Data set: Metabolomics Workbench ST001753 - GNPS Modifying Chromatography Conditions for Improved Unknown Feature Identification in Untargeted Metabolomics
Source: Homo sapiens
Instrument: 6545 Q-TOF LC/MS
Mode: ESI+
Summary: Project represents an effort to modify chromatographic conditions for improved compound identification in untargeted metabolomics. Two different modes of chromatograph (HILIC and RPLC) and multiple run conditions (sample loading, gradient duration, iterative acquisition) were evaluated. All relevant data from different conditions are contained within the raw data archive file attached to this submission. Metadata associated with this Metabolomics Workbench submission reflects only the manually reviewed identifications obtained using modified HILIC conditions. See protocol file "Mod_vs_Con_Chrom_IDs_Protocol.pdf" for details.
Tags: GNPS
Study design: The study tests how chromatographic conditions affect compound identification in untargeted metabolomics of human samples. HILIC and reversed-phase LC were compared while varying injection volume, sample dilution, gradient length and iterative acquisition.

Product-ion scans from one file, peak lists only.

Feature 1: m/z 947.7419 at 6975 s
46.065:40 86.094:12 100.113:11 121.052:100 121.077:11 452.353:13 645.485:15 778.182:13 811.841:10 821.548:27

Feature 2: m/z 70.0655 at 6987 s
42.033:44 70.065:100

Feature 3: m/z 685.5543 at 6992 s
46.066:5 205.084:11 207.034:8 226.944:10 317.208:18 318.211:8 414.866:6 431.085:7 468.106:5 685.553:100

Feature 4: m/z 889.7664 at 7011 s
69.071:5 277.215:7 278.213:6 575.500:7 576.497:5 577.517:44 578.521:100 615.494:4 616.498:11 872.732:9

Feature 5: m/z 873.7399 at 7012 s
46.066:100 51.035:4 60.082:6 90.977:5 196.123:5 351.225:4 805.542:9 806.075:4 806.562:6 825.078:5

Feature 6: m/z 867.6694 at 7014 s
90.091:6 115.957:3 123.114:3 523.474:12 571.480:2 771.405:3 799.675:100 800.680:22 803.149:2 867.680:20

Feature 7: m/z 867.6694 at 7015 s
40.961:6 85.062:5 90.091:4 161.132:4 293.221:4 523.467:7 575.500:4 799.673:100 800.677:24 867.675:19

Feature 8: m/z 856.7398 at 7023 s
40.960:66 158.961:100 226.945:32 312.985:47 314.276:35 327.283:60 438.197:46 509.446:29 569.450:68 856.752:64

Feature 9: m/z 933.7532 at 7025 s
46.066:49 430.912:8 534.420:13 600.497:8 608.574:8 809.632:8 902.960:11 916.845:14 917.717:19 933.754:100

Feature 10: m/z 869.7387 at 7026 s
261.221:11 523.468:23 524.476:40 573.484:100 596.463:17 599.501:87 624.509:10 801.687:21 853.728:31 869.731:34

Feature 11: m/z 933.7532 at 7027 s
46.066:21 90.976:13 97.063:21 479.266:13 600.500:7 638.518:6 728.809:13 835.069:10 866.138:8 933.746:100

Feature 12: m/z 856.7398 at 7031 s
67.055:66 80.946:34 206.014:100 213.165:59 219.137:70 429.371:34 437.735:86 601.509:50 652.803:59 738.169:50
